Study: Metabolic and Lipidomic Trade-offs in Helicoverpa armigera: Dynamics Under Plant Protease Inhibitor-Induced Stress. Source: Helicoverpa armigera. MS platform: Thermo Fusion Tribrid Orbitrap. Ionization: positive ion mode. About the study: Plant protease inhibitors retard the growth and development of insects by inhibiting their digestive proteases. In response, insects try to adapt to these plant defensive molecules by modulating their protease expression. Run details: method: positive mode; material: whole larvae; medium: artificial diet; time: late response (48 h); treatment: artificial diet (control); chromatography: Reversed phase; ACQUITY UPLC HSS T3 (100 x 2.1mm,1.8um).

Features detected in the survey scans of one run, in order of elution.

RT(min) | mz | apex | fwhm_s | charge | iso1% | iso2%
1.62 | 324.286 | 2.6e5 | 18 | 1 | 27 | -
1.62 | 303.296 | 2.2e5 | 9 | - | - | -
1.62 | 641.263 | 2.2e5 | 11 | 1 | 26 | -
1.62 | 303.868 | 2.1e5 | 7 | - | - | -
1.62 | 300.750 | 1.9e5 | 7 | - | - | -
1.62 | 409.303 | 1.5e5 | 13 | 1 | 42 | -
1.62 | 284.292 | 9.9e4 | 14 | - | - | -
1.62 | 410.287 | 9.6e4 | 11 | - | - | -
1.62 | 357.144 | 8.5e4 | 18 | - | - | -
1.62 | 381.272 | 7.1e4 | 11 | - | - | -
1.62 | 635.255 | 6.5e4 | 13 | - | - | -
1.62 | 540.406 | 5.0e4 | 7 | - | - | -
1.62 | 370.292 | 4.4e4 | 22 | - | - | -
1.65 | 302.313 | 9.1e5 | 11 | 1 | 19 | -
1.65 | 302.292 | 8.2e5 | 11 | 1 | 25 | -
1.65 | 564.302 | 3.3e5 | 14 | 1 | 26 | -
1.65 | 302.288 | 3.2e5 | 14 | - | - | -
1.65 | 309.204 | 3.2e5 | 14 | 1 | 23 | -
1.65 | 291.193 | 3.2e5 | 14 | 1 | 23 | -
1.65 | 331.185 | 2.7e5 | 11 | 1 | 22 | -
1.65 | 449.295 | 2.5e5 | 14 | 1 | 31 | 17
1.65 | 302.319 | 2.4e5 | 14 | - | - | -
1.65 | 302.284 | 2.3e5 | 13 | - | - | -
1.65 | 302.324 | 1.8e5 | 11 | - | - | -
1.65 | 347.159 | 1.0e5 | 14 | - | - | -
1.65 | 429.329 | 1.0e5 | 22 | - | - | -
1.65 | 425.287 | 9.2e4 | 16 | - | - | -
1.65 | 276.202 | 4.7e4 | 33 | - | - | -
1.65 | 625.463 | 4.2e4 | 29 | - | - | -
1.68 | 819.617 | 4.8e5 | 7 | 1 | 40 | -
1.68 | 850.515 | 2.2e5 | 7 | - | - | -
1.68 | 566.242 | 1.9e5 | 26 | 1 | 32 | -
1.68 | 852.530 | 1.9e5 | 9 | - | - | -
1.68 | 522.255 | 1.1e5 | 18 | - | - | -
1.68 | 371.196 | 1.1e5 | 13 | - | - | -
1.68 | 580.276 | 1.0e5 | 16 | - | - | -
1.68 | 399.282 | 6.1e4 | 9 | - | - | -
1.68 | 540.362 | 5.9e4 | 22 | - | - | -
1.68 | 666.459 | 5.8e4 | 20 | - | - | -
1.71 | 478.289 | 1.0e6 | 14 | 1 | 22 | 6
